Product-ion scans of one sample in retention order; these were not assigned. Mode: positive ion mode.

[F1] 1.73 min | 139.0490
55.019:5 58.987:5 60.986:11 63.998:4 65.038:5 67.060:4 68.998:6 76.998:18 79.020:7 80.946:12 80.971:7 83.060:5 83.087:4 86.003:12 93.033:13 94.041:4 95.015:8 96.961:10 97.032:8 97.970:16 98.962:97 98.984:27 99.959:8 100.957:27 102.014:100 107.001:8 110.071:7 111.044:41 112.050:4 118.968:4 120.025:5 121.024:5 121.033:12 121.973:12 121.982:3 124.051:4

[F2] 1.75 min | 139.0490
56.966:2 60.987:8 62.992:5 65.039:5 68.996:3 76.995:4 79.023:9 80.945:10 80.975:7 83.048:3 85.997:2 86.005:11 96.964:4 97.033:4 97.969:12 97.990:10 98.962:100 98.985:41 99.959:3 99.994:2 100.958:22 101.957:3 102.013:93 107.001:6 108.964:3 111.045:20 112.040:2 116.006:3 116.971:4 118.001:3 118.974:3 120.021:8 121.030:10 121.966:11 122.030:3 124.051:5

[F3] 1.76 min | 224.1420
58.065:6 60.081:3 79.055:8 91.054:5 93.070:28 94.075:3 97.969:10 101.949:7 119.051:5 121.065:25 122.065:3 137.964:4 138.970:2 141.958:3 165.055:100 166.052:9 166.063:4 209.044:5

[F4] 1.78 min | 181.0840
56.941:3 69.046:2 96.056:3 97.969:100 98.963:12 99.968:3 100.932:15 100.957:6 101.949:4 111.966:2 113.964:10 120.990:4 124.051:36 125.048:2 126.033:2 137.057:3 139.002:7 139.964:3 140.965:3 141.959:42 142.948:2 143.033:2 153.053:2 159.967:3 163.040:3 165.017:5 167.033:4

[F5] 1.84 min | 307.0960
123.036:5 139.039:100 140.044:4 145.043:4 147.046:4 151.039:6 153.019:6 163.038:9 168.912:4 169.072:8 177.054:4 180.958:9 181.046:4 182.061:4 195.062:5 195.928:5 205.048:4 208.976:6 215.030:4 219.063:4 221.987:14 222.013:4 222.989:5 223.988:4 224.948:5 225.067:5 229.049:8 230.915:18 233.043:5 247.059:21 249.862:5 265.978:7 269.964:4 275.049:5 289.078:4 293.059:6

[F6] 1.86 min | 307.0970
139.040:100 140.043:8 151.040:7 163.038:11 169.050:3 169.068:4 181.049:11 221.985:4 223.058:3 230.919:6 289.077:2 307.093:6

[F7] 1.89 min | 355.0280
89.038:9 139.040:100 140.042:12 145.043:17 146.055:7 151.036:10 163.035:19 163.048:11 164.969:15 167.066:10 181.048:16 192.954:7 197.003:7 199.065:8 203.068:7 205.054:9 206.030:7 206.998:14 229.965:7 231.026:8 233.021:7 239.088:12 271.980:7 288.978:10 289.077:8 313.087:18 314.983:9 315.001:18 315.989:13 317.022:12 317.981:30 325.719:8 332.998:11 342.986:9 343.990:8 345.035:13

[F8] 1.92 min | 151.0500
67.054:6 70.942:3 70.957:2 72.937:48 77.040:8 79.056:6 95.050:8 97.066:4 105.034:7 107.050:7 111.971:7 113.964:99 123.045:100 124.048:13 125.061:9 133.029:58 134.032:5 135.045:11

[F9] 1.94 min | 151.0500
70.942:4 70.957:5 72.937:57 79.017:2 95.050:3 111.970:8 111.984:3 113.964:100 123.044:29 125.025:5 133.031:9 135.041:3

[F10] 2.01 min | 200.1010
55.933:5 71.928:3 72.936:9 74.097:4 89.940:10 90.947:4 96.962:100 97.964:9 100.077:3 107.950:4 112.959:7 113.964:3 114.951:4 116.021:4 116.928:9 117.934:66 117.957:6 121.065:4 125.029:3 127.044:3 128.949:5 131.052:3 137.061:5 137.967:5 139.041:12 140.047:5 140.952:26 142.089:4 145.064:7 158.961:27 160.056:6 160.988:8 163.005:3 171.046:3 173.057:10 181.978:9

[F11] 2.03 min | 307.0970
139.040:100 140.043:10 147.043:2 151.040:7 163.039:14 169.050:5 177.057:3 181.050:13 221.985:3 223.066:3 247.060:3 265.976:2 289.071:4

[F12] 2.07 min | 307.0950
123.045:4 135.044:3 139.039:100 140.042:12 151.040:6 163.038:11 181.046:9 181.058:3 196.024:2 221.987:2 223.060:3 230.917:5 289.072:3

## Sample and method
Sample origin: Camellia sinensis
Study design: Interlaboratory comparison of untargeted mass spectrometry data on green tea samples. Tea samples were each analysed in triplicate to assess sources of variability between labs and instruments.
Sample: material: green tea
Project: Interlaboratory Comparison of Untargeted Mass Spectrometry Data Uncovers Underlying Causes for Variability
